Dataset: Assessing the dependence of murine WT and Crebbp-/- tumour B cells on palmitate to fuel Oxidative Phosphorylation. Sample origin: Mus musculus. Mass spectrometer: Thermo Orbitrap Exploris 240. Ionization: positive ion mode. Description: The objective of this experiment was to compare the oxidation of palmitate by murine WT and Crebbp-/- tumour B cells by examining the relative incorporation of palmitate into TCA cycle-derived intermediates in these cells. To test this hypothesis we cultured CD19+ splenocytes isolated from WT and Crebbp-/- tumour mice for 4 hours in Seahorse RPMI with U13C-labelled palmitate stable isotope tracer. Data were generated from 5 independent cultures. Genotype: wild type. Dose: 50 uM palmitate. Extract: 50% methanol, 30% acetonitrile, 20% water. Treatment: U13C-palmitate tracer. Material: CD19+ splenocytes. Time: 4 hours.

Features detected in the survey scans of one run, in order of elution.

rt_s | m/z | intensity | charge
152 | 223.133 | 4.1e4 | -
153 | 813.685 | 7.5e5 | 1
153 | 249.206 | 5.2e5 | -
153 | 811.669 | 4.2e5 | 1
153 | 99.055 | 2.0e5 | -
153 | 130.086 | 1.8e5 | -
153 | 394.353 | 1.5e5 | -
153 | 350.327 | 1.4e5 | -
153 | 170.096 | 1.2e5 | -
153 | 482.405 | 1.0e5 | -
153 | 232.112 | 1.0e5 | -
153 | 408.369 | 9.3e4 | -
153 | 226.159 | 8.9e4 | -
153 | 198.128 | 7.9e4 | -
153 | 195.138 | 7.7e4 | -
153 | 258.206 | 7.0e4 | -
153 | 207.149 | 6.5e4 | -
153 | 175.118 | 5.3e4 | -
153 | 731.607 | 4.9e4 | -
153 | 194.137 | 4.5e4 | -
153 | 255.159 | 4.4e4 | -
153 | 734.680 | 4.1e4 | -
154 | 101.071 | 9.0e5 | -
154 | 172.072 | 6.8e5 | -
154 | 110.071 | 6.0e5 | -
154 | 125.082 | 3.9e5 | -
154 | 101.035 | 3.8e5 | -
154 | 195.123 | 3.7e5 | -
154 | 97.076 | 2.8e5 | -
154 | 684.203 | 1.9e5 | 1
154 | 388.197 | 1.9e5 | -
154 | 384.221 | 1.8e5 | -
154 | 163.098 | 1.7e5 | -
154 | 178.109 | 1.6e5 | -
154 | 128.082 | 1.4e5 | -
154 | 181.108 | 1.1e5 | -
154 | 109.076 | 8.7e4 | -
154 | 90.055 | 8.6e4 | -
154 | 428.374 | 7.8e4 | -
154 | 392.207 | 5.4e4 | -
